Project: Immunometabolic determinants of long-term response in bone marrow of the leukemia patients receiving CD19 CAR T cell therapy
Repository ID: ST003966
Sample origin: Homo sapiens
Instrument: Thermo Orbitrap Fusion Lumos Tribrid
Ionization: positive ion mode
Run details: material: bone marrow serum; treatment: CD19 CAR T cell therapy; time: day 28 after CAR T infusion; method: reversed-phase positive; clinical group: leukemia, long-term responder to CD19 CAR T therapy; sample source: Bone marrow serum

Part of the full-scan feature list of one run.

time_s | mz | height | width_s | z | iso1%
503 | 290.2692 | 3.3e6 | 3 | - | -
503 | 125.9862 | 9.8e5 | 73 | - | -
503 | 302.1965 | 6.5e5 | 9 | - | -
504 | 342.2638 | 1.9e6 | 3 | - | -
504 | 145.0352 | 1.1e6 | 43 | - | -
505 | 246.1523 | 7.5e5 | 3 | - | -
505 | 1142.7215 | 7.0e5 | 4 | - | -
505 | 302.2151 | 3.3e6 | 2 | - | -
505 | 178.2895 | 1.0e6 | 10 | - | -
505 | 239.1827 | 1.0e6 | 41 | - | -
505 | 386.2901 | 7.3e5 | 4 | - | -
506 | 261.1098 | 1.1e6 | 2 | - | -
506 | 163.0753 | 6.4e5 | 2 | - | -
507 | 137.9874 | 8.0e5 | 47 | - | -
507 | 518.3217 | 6.9e5 | 38 | - | -
509 | 102.0338 | 7.5e5 | 70 | - | -
509 | 808.5618 | 6.8e5 | 4 | - | -
510 | 601.2658 | 1.2e6 | 3 | - | -
510 | 214.2530 | 1.2e6 | 2 | - | -
510 | 479.3375 | 6.5e5 | 6 | - | -
510 | 501.3508 | 7.0e5 | 4 | - | -
510 | 720.5107 | 6.7e5 | 5 | - | -
511 | 583.7565 | 4.1e6 | 2 | - | -
511 | 605.2369 | 8.3e5 | 2 | - | -
511 | 356.2795 | 2.1e6 | 3 | - | -
513 | 458.3477 | 1.9e6 | 2 | - | -
513 | 295.1703 | 8.8e5 | 37 | - | -
514 | 388.3057 | 7.5e5 | 2 | - | -
514 | 192.1384 | 7.5e5 | 2 | - | -
515 | 278.1386 | 8.7e5 | 5 | - | -
516 | 368.2794 | 9.4e5 | 2 | - | -
517 | 414.3004 | 4.6e6 | 6 | 1 | 25
517 | 256.1807 | 8.7e5 | 48 | - | -
519 | 250.1778 | 2.7e6 | 5 | 1 | 15
519 | 596.4110 | 7.8e5 | 5 | 2 | 65
519 | 574.3971 | 6.9e5 | 5 | 2 | 54
519 | 618.4242 | 6.4e5 | 4 | - | -
519 | 211.1692 | 9.3e5 | 5 | - | -
519 | 552.3847 | 7.8e5 | 5 | 2 | 71
519 | 610.3583 | 7.4e5 | 2 | - | -
520 | 279.0933 | 1.7e6 | 3 | - | -
520 | 530.3709 | 7.5e5 | 5 | 2 | 68
520 | 193.1587 | 7.5e5 | 4 | - | -
521 | 508.3585 | 6.2e5 | 6 | 2 | 59
521 | 358.2951 | 1.1e6 | 2 | - | -
521 | 269.2112 | 8.0e5 | 5 | - | -
522 | 343.1880 | 1.9e6 | 3 | - | -
522 | 486.3637 | 6.8e5 | 8 | - | -
523 | 394.2951 | 8.5e5 | 4 | - | -
523 | 497.3431 | 3.3e6 | 59 | - | -
523 | 442.3375 | 6.9e5 | 8 | - | -
523 | 398.3113 | 6.9e5 | 8 | - | -
524 | 223.0639 | 3.5e6 | 2 | - | -
524 | 330.2462 | 1.4e6 | 2 | - | -
524 | 593.3328 | 8.6e5 | 3 | - | -
524 | 178.2880 | 8.5e5 | 2 | - | -
525 | 357.2788 | 3.1e6 | 2 | - | -
525 | 255.1591 | 2.0e6 | 3 | - | -
526 | 257.1932 | 3.2e6 | 43 | 1 | 16
526 | 498.3457 | 7.8e5 | 48 | - | -
526 | 583.2549 | 2.7e6 | 3 | 1 | 38
526 | 346.2224 | 9.3e5 | 9 | - | -
526 | 124.0868 | 7.4e5 | 17 | - | -
526 | 669.4581 | 6.8e5 | 5 | 2 | 53
526 | 225.1487 | 6.2e5 | 3 | - | -
529 | 647.4448 | 8.6e5 | 5 | 2 | 60
529 | 343.2953 | 6.0e5 | 2 | - | -
529 | 178.2881 | 8.0e5 | 6 | - | -
530 | 450.3214 | 4.9e6 | 2 | 1 | 27
530 | 472.3032 | 1.5e6 | 2 | - | -
530 | 396.3106 | 1.3e6 | 2 | - | -
530 | 339.2682 | 1.0e6 | 2 | - | -
530 | 559.3924 | 7.1e5 | 5 | 2 | 66
530 | 467.3478 | 6.9e5 | 2 | - | -
530 | 537.3794 | 6.5e5 | 6 | 2 | 69
531 | 172.1697 | 1.9e6 | 3 | - | -
531 | 370.2951 | 1.0e6 | 2 | - | -
531 | 467.1593 | 9.7e5 | 3 | - | -
531 | 581.4058 | 9.0e5 | 5 | - | -
531 | 445.1774 | 2.2e6 | 3 | 1 | 29
531 | 480.2128 | 1.0e6 | 3 | - | -
531 | 462.3320 | 6.8e5 | 3 | 2 | 57
532 | 515.3665 | 6.3e5 | 5 | - | -
533 | 387.1803 | 6.0e5 | 2 | - | -
534 | 632.4579 | 9.4e5 | 7 | 1 | 31
534 | 352.2247 | 6.7e5 | 3 | - | -
534 | 676.4841 | 6.2e5 | 7 | 1 | 38
535 | 226.1228 | 2.5e6 | 3 | 1 | 21
535 | 177.0547 | 1.0e6 | 3 | - | -
535 | 124.0869 | 8.1e5 | 7 | - | -
536 | 464.2829 | 1.9e6 | 55 | - | -
536 | 149.0233 | 1.6e6 | 3 | - | -
537 | 450.3215 | 4.6e6 | 2 | 1 | 31
537 | 432.3108 | 2.8e6 | 2 | 1 | 30
537 | 654.4525 | 7.5e5 | 6 | 2 | 70
537 | 506.2407 | 6.5e5 | 2 | - | -
537 | 372.3108 | 5.3e6 | 2 | - | -
537 | 588.4318 | 1.3e6 | 7 | - | -
538 | 544.4054 | 1.5e6 | 8 | 1 | 29
538 | 423.3301 | 7.8e5 | 2 | - | -
